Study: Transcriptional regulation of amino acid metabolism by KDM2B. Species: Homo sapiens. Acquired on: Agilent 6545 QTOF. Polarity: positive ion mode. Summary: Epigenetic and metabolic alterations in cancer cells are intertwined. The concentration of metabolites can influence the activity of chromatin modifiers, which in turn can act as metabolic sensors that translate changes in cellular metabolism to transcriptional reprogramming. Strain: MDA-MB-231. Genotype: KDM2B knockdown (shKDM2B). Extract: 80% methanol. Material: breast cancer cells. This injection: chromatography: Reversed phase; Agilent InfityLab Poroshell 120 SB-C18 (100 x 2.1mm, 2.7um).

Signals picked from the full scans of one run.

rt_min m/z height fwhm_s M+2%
7.94 136.0615 2.9e5 59 -
7.94 114.0662 2.9e5 15 -
7.94 439.4127 2.7e5 4 -
7.95 527.6969 4.3e5 4 -
7.95 292.1387 1.6e5 14 -
7.96 302.1956 9.6e5 19 -
7.96 314.1956 2.6e5 14 -
7.97 217.1064 4.1e5 6 -
7.97 698.8630 2.2e5 4 -
7.97 846.9077 2.1e5 4 -
7.98 667.0930 1.4e6 4 -
7.98 666.8403 8.1e5 4 -
7.98 888.7873 6.0e5 5 -
7.98 667.5923 5.0e5 4 -
7.98 466.5794 2.0e5 4 -
7.98 269.1377 1.6e5 25 -
8.00 120.0808 9.2e5 4 -
8.00 188.1277 4.2e5 6 -
8.00 186.1120 3.7e5 5 -
8.00 113.0599 3.3e5 7 -
8.00 231.1698 3.2e5 4 -
8.00 260.1959 2.9e5 3 -
8.01 249.4938 8.7e5 46 -
8.01 233.1855 4.4e5 5 -
8.02 803.3921 3.0e5 5 -
8.02 584.6615 2.8e5 4 -
8.02 316.1751 1.9e5 34 -
8.03 249.2428 1.3e6 52 -
8.03 457.2527 3.4e5 4 -
8.03 308.7900 2.3e5 11 -
8.03 589.9940 1.9e5 4 -
8.03 369.2289 1.8e5 5 -
8.03 913.4982 1.6e5 4 -
8.04 553.3400 1.8e5 4 -
8.04 594.3335 1.7e5 4 -
8.05 497.9801 2.3e5 38 -
8.07 688.2961 8.5e5 4 9
8.07 177.1117 2.2e5 4 -
8.08 483.2559 2.2e5 4 -
8.08 332.1700 1.8e5 4 -
8.10 410.1733 7.9e5 4 -
8.10 466.2398 7.4e5 4 -
8.10 212.5984 4.3e5 4 -
8.10 601.0860 1.6e5 4 -
8.10 424.1887 1.6e5 4 -
8.11 394.1781 1.0e6 4 4
8.11 848.3818 5.1e5 4 -
8.11 382.1784 4.7e5 4 -
8.11 497.2827 1.6e5 6 -
8.13 587.3102 1.6e5 5 -
8.13 667.1093 1.6e5 3 -
8.13 666.8595 1.6e5 3 -
8.15 756.3926 6.6e5 4 -
8.15 567.7986 4.0e5 4 -
8.16 258.1517 6.2e5 4 -
8.16 567.5485 3.4e5 4 -
8.16 364.2316 2.6e5 19 -
8.16 266.1590 2.2e5 26 -
8.16 346.1855 1.9e5 80 -
8.16 649.5833 1.6e5 6 -
8.17 602.3215 1.9e5 4 -
8.19 481.2107 3.0e5 4 -
8.19 231.1222 1.7e5 13 -
8.19 579.3116 1.6e5 4 -
8.20 192.1955 1.4e6 5 -
8.20 236.1120 7.0e5 4 -
8.20 475.2386 5.2e5 4 -
8.20 717.1104 4.2e5 3 -
8.20 716.8603 3.3e5 3 -
8.20 264.1432 3.1e5 6 -
8.20 955.4787 1.7e5 4 -
8.21 777.8825 1.8e5 4 -
8.22 599.3456 3.9e5 5 -
8.23 257.1852 4.4e5 6 -
8.26 218.1383 3.6e5 24 -
8.27 342.2378 2.7e5 4 -
8.27 306.2264 2.4e5 10 -
8.28 529.2290 1.2e6 4 7
8.28 392.1611 5.9e5 4 -
8.28 288.1948 2.4e5 28 -
8.28 360.2007 2.4e5 21 -
8.28 490.2839 2.0e5 4 -
8.29 904.6263 2.7e5 6 -
8.29 904.8259 2.4e5 6 -
8.29 904.4261 2.4e5 4 -
8.29 332.1698 2.3e5 7 -
8.29 1130.5285 2.1e5 6 -
8.29 909.2624 2.0e5 6 -
8.29 1130.2806 1.9e5 5 -
8.29 520.3132 1.7e5 5 -
8.30 459.2790 4.6e5 4 -
8.30 1036.9999 2.8e5 4 -
8.30 504.3374 2.8e5 4 -
8.30 908.8606 1.9e5 4 -
8.30 649.6172 1.8e5 6 -
8.30 757.7180 1.8e5 4 -
8.32 451.2546 1.5e6 4 4
8.32 1037.4983 6.3e5 7 -
8.32 830.1985 5.7e5 6 -
8.32 1037.2453 5.6e5 6 -
